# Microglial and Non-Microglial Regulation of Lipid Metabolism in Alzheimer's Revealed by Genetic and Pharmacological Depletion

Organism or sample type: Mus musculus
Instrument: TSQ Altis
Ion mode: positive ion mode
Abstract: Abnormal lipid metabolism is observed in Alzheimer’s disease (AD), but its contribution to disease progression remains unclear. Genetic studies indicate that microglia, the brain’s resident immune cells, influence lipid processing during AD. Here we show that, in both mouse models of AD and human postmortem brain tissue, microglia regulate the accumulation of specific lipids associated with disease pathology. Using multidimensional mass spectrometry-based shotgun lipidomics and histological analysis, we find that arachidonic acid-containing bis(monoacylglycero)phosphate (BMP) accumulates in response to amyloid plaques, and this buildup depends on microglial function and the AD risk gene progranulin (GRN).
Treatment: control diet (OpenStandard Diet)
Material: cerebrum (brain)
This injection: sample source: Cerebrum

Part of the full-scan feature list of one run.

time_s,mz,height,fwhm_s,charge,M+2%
5,212.0,9.0e4,5,-,-
5,433.3,8.9e4,4,-,-
5,508.2,7.5e4,4,-,-
5,398.3,6.4e4,4,-,-
5,431.5,6.3e4,5,-,-
5,490.4,6.2e4,5,-,-
5,485.2,5.8e4,6,-,-
5,270.2,5.4e4,5,-,-
5,342.0,5.1e4,4,-,-
5,504.2,4.7e4,4,-,-
5,152.1,4.7e4,3,-,-
5,588.0,4.2e4,4,-,-
5,313.8,4.0e4,5,-,-
5,330.1,3.9e4,5,-,-
6,158.0,1.9e6,4,1,1
6,321.0,1.6e6,5,1,9
6,213.1,1.0e6,4,-,-
6,155.0,8.7e5,4,1,-
6,217.0,7.7e5,4,1,-
6,157.0,6.6e5,4,-,-
6,169.0,5.4e5,4,1,-
6,356.9,3.4e5,4,1,29
6,355.1,3.2e5,4,-,-
6,223.0,2.7e5,4,-,-
6,363.3,2.5e5,4,1,-
6,262.1,2.1e5,6,-,-
6,253.0,2.0e5,4,1,-
6,221.0,2.0e5,4,-,-
6,287.1,1.9e5,5,-,-
6,257.1,1.7e5,4,-,-
6,193.0,1.5e5,5,-,-
6,495.5,9.7e4,6,-,-
6,215.1,9.7e4,4,-,-
6,364.1,8.9e4,5,-,-
6,255.1,8.9e4,4,-,-
6,194.0,8.9e4,4,-,-
6,432.2,8.9e4,5,-,-
6,361.1,8.5e4,4,-,-
6,286.1,8.5e4,4,-,-
6,192.1,7.9e4,4,-,-
6,494.2,7.8e4,5,-,-
6,206.0,7.8e4,4,-,-
6,203.0,7.4e4,5,-,-
6,220.1,5.5e4,4,-,-
6,434.1,5.0e4,5,-,-
6,256.1,5.0e4,4,-,-
6,242.1,5.0e4,4,-,-
6,442.2,4.4e4,5,-,-
6,594.4,4.2e4,5,-,-
6,556.6,3.6e4,7,-,-
6,557.3,3.5e4,6,-,-
6,168.1,3.4e4,4,-,-
6,472.5,1.9e4,10,-,-
7,245.0,1.3e6,5,-,-
7,283.1,6.1e5,4,-,-
7,243.0,6.0e5,4,1,-
7,153.0,3.3e5,4,1,-
7,406.8,9.3e4,6,-,-
7,407.7,9.1e4,8,-,-
7,531.5,8.0e4,11,-,-
7,318.0,7.2e4,4,-,-
7,461.8,5.8e4,5,1,-
7,532.9,5.0e4,5,-,-
7,461.1,3.9e4,5,-,-
8,181.0,2.4e5,6,-,-
8,409.1,1.4e5,6,-,-
8,469.2,9.3e4,7,1,-
8,408.3,9.2e4,5,-,-
8,403.9,7.7e4,7,-,-
8,567.2,7.0e4,6,-,-
8,572.3,4.2e4,4,-,-
8,468.2,2.6e4,7,-,-
9,229.0,2.1e6,4,1,-
9,295.1,2.4e5,4,-,-
9,538.2,1.4e5,5,-,-
9,584.7,3.6e4,6,-,-
9,474.2,3.0e4,4,-,-
9,528.9,2.2e4,12,-,-
10,429.1,9.7e4,4,-,-
10,497.2,7.5e4,4,-,-
10,495.1,5.7e4,4,-,-
10,232.1,3.6e4,9,-,-
11,343.1,2.0e5,4,-,-
11,341.1,1.5e5,4,-,-
11,425.2,1.2e5,4,-,-
11,426.1,9.3e4,4,-,-
11,340.1,7.9e4,4,-,-
11,427.2,6.9e4,7,-,-
11,463.2,6.1e4,5,-,-
11,461.3,4.6e4,5,-,-
11,460.3,4.6e4,4,-,-
11,596.4,3.4e4,15,-,-
11,418.7,2.4e4,6,-,-
11,346.1,1.9e4,5,-,-
11,483.7,1.4e4,7,-,-
12,327.1,7.5e5,4,1,16
12,174.1,3.3e5,6,-,-
12,325.1,2.7e5,5,1,-
12,381.1,2.3e5,4,-,-
12,177.0,1.9e5,4,-,-
12,175.0,1.6e5,5,-,-
12,179.0,1.1e5,4,-,-
12,565.3,1.0e5,4,-,-
12,373.2,5.8e4,4,-,-
12,580.2,5.7e4,6,-,-
12,564.4,5.5e4,8,-,-
12,424.2,5.3e4,12,-,-
12,178.1,4.9e4,3,-,-
12,582.1,4.4e4,5,-,-
12,598.8,3.8e4,3,-,-
12,571.4,3.5e4,6,-,-
12,515.2,1.9e4,3,-,-
12,388.5,1.5e4,8,-,-
12,468.5,1.4e4,6,-,-
13,241.0,3.3e5,4,-,-
13,448.2,1.1e5,4,-,-
13,424.9,9.7e4,12,-,-
13,478.2,7.7e4,4,-,-
13,483.2,7.0e4,5,-,-
13,240.1,6.7e4,4,-,-
13,475.1,6.2e4,5,1,-
13,484.2,4.5e4,4,-,-
13,324.2,4.4e4,4,-,-
13,447.3,4.4e4,5,-,-
13,577.7,3.2e4,6,-,-
13,486.1,3.2e4,4,-,-
13,486.8,2.5e4,5,-,-
13,588.1,1.9e4,12,-,-
13,450.0,1.7e4,9,-,-
14,207.0,2.5e5,4,1,-
14,356.7,1.1e5,5,-,-
14,206.0,3.5e4,6,-,-
14,439.8,2.9e4,4,-,-
14,385.8,2.7e4,14,-,-
14,501.7,2.6e4,6,-,-
14,440.3,1.5e4,10,-,-
14,454.7,1.3e4,8,-,-
14,579.9,1.2e4,10,-,-
14,163.0,1.7e6,5,-,-
14,158.1,1.3e6,5,-,-
14,157.0,8.1e5,4,-,-
14,155.0,5.8e5,4,1,-
14,169.0,4.1e5,4,-,-
14,159.0,2.9e5,4,-,-
14,161.0,2.0e5,4,-,-
14,421.2,1.8e5,5,-,-
14,423.1,1.1e5,5,-,-
14,151.0,1.0e5,4,1,-
14,165.0,1.0e5,5,-,-
14,497.2,9.2e4,4,-,-
14,153.0,7.8e4,4,-,-
14,570.6,6.3e4,5,-,-
14,437.8,5.8e4,9,-,-
14,430.2,5.8e4,5,-,-
14,573.3,5.7e4,8,-,-
14,432.2,5.6e4,4,-,-
14,150.2,5.0e4,4,-,-
14,567.4,4.2e4,7,-,-
14,387.4,4.2e4,11,-,-
14,168.1,4.1e4,4,-,-
14,401.7,4.1e4,8,-,-
14,519.9,2.3e4,9,-,-
14,444.9,2.1e4,5,-,-
14,154.1,1.9e4,4,-,-
14,529.8,1.7e4,10,-,-
15,510.3,1.8e5,5,-,-
15,541.3,6.8e4,4,-,-
15,506.3,6.0e4,5,-,-
15,503.3,5.3e4,8,-,-
15,508.2,5.0e4,5,-,-
15,502.3,5.0e4,4,-,-
15,542.1,4.7e4,7,-,-
15,308.2,4.4e4,5,-,-
15,314.2,3.7e4,4,-,-
15,599.4,1.7e4,5,-,-
16,400.0,2.3e5,4,-,-
16,255.0,1.2e5,6,-,-
16,259.0,1.1e5,6,-,-
16,569.3,6.9e4,5,-,-
16,528.3,6.4e4,13,-,-
16,529.2,5.9e4,7,-,-
16,530.8,3.6e4,7,-,-
16,568.3,3.5e4,11,-,-
16,532.5,3.2e4,8,-,-
16,264.1,3.0e4,5,-,-
16,493.8,1.3e4,6,-,-
17,214.1,1.7e5,4,-,-
17,386.7,1.6e5,5,-,-
17,545.3,9.0e4,5,-,-
17,389.1,7.8e4,6,-,-
17,388.2,6.6e4,6,-,-
17,557.0,4.4e4,4,-,-
17,556.2,4.4e4,4,-,-
17,406.9,3.5e4,10,-,-
17,559.5,2.8e4,4,-,-
17,558.8,2.7e4,4,-,-
17,563.9,1.8e4,11,-,-
17,447.0,1.8e4,9,-,-
17,519.0,1.7e4,5,-,-
18,321.1,1.5e6,5,1,10
18,327.1,8.3e5,4,1,22
18,393.2,6.2e5,5,1,-
18,363.2,5.0e5,4,-,-
18,335.0,3.4e5,4,1,-
18,367.1,3.0e5,4,-,-
18,325.1,2.9e5,4,-,-
18,547.4,2.1e5,5,-,-
18,437.2,2.1e5,5,-,-
18,319.1,1.7e5,6,-,-
18,548.4,1.5e5,4,-,-
18,361.1,1.4e5,6,-,-
18,356.4,1.4e5,10,-,-
18,359.1,1.0e5,4,-,-
18,320.1,9.6e4,4,-,-
18,360.1,8.4e4,4,-,-
18,362.2,7.1e4,4,-,-
18,395.8,5.0e4,5,-,-
18,412.3,4.9e4,5,-,-
18,439.2,4.9e4,4,-,-
18,358.0,4.6e4,5,-,-
18,552.3,4.6e4,9,-,-
18,513.4,3.6e4,6,-,-
18,553.2,3.3e4,5,-,-
18,436.5,2.0e4,9,-,-
19,391.2,1.4e5,6,-,-
19,287.1,1.2e5,4,-,-
19,392.1,1.2e5,5,-,-
19,290.1,1.1e5,5,-,-
19,546.4,1.1e5,6,-,-
19,400.5,1.0e5,5,-,-
19,397.3,7.2e4,5,1,-
19,398.9,5.6e4,5,-,-
19,383.1,3.8e4,4,-,-
19,599.5,3.1e4,4,-,-
19,565.8,2.4e4,5,-,-
19,452.4,1.6e4,6,-,-
20,257.0,1.3e5,4,-,-
20,429.1,1.2e5,5,1,-
20,151.0,1.1e5,4,-,-
20,352.2,9.4e4,4,-,-
20,433.2,7.6e4,5,-,-
20,432.2,7.3e4,5,-,-
20,511.3,6.3e4,5,-,-
20,420.2,5.4e4,4,-,-
20,254.1,5.3e4,4,-,-
20,512.2,4.7e4,7,-,-
20,426.2,4.4e4,5,-,-
20,428.2,4.4e4,4,-,-
20,256.1,4.3e4,4,-,-
20,431.1,4.1e4,4,-,-
20,150.1,3.6e4,4,-,-
20,515.8,3.4e4,9,-,-
20,515.0,2.7e4,9,-,-
20,152.0,2.3e4,4,-,-
20,573.9,1.9e4,4,-,-
20,433.9,1.6e4,11,-,-
21,577.3,5.1e4,5,-,-
21,576.3,4.9e4,5,-,-
21,574.6,4.1e4,4,-,-
21,572.1,3.2e4,4,-,-
21,358.7,2.6e4,13,-,-
22,316.2,4.2e4,6,-,-
22,473.3,3.7e4,5,-,-
22,409.6,2.6e4,7,-,-
22,469.9,1.8e4,6,-,-
22,584.3,1.6e4,3,-,-
23,187.0,2.8e5,4,1,20
23,525.3,6.6e4,8,1,-
23,532.3,5.9e4,4,-,-
23,527.4,5.0e4,5,-,-
23,539.2,4.3e4,5,-,-
23,533.4,3.7e4,3,-,-
23,466.9,3.6e4,6,-,-
23,590.9,3.0e4,5,-,-
23,531.6,3.0e4,4,-,-
23,507.1,2.2e4,9,-,-
23,465.5,1.9e4,16,-,-
23,350.1,5.8e5,5,-,-
23,351.1,2.7e5,4,-,-
23,295.1,1.8e5,4,1,-
23,355.1,1.3e5,4,-,-
23,521.2,1.3e5,5,-,-
23,353.1,1.3e5,4,1,-
23,297.1,1.2e5,4,1,-
23,522.3,1.0e5,4,-,-
23,226.0,9.4e4,4,-,-
23,517.2,5.3e4,4,-,-
23,520.2,5.0e4,4,-,-
23,294.1,4.8e4,4,-,-
23,516.3,4.7e4,4,-,-
23,524.9,3.4e4,5,-,-
23,500.3,3.2e4,6,-,-
23,509.2,2.9e4,3,-,-
23,476.1,2.6e4,8,-,-
23,231.9,2.2e4,5,-,-
23,483.8,2.0e4,5,-,-
23,204.1,2.0e4,4,-,-
23,593.7,1.9e4,13,-,-
23,447.2,1.2e4,10,-,-
23,456.9,1.1e4,9,-,-
24,207.0,1.9e5,4,-,-
24,219.0,7.9e4,4,-,-
24,465.2,3.2e4,6,-,-
24,462.4,1.5e4,7,-,-
25,375.2,9.8e4,4,-,-
25,441.2,6.1e4,5,-,-
25,373.1,5.6e4,5,-,-
25,440.3,2.6e4,4,-,-
25,222.0,2.5e4,5,-,-
25,484.6,1.7e4,8,-,-
26,437.2,4.8e5,4,1,-
26,195.0,4.6e5,4,1,-
26,194.0,8.4e4,4,-,-
26,218.1,7.1e4,8,-,-
26,436.3,5.5e4,4,-,-
26,231.1,5.4e4,7,-,-
26,494.3,1.2e4,13,-,-
27,279.1,7.0e5,4,1,-
27,275.1,2.7e5,4,1,-
27,277.0,2.5e5,4,-,-
27,281.0,2.4e5,4,-,-
27,400.7,1.2e5,5,-,-
27,282.1,9.2e4,4,-,-
27,397.1,9.1e4,5,-,-
27,402.3,6.7e4,4,-,-
27,424.7,4.5e4,5,-,-
28,298.0,4.0e4,4,-,-
29,150.9,7.9e4,4,-,-
29,300.1,4.7e4,5,-,-
29,150.1,2.6e4,4,-,-
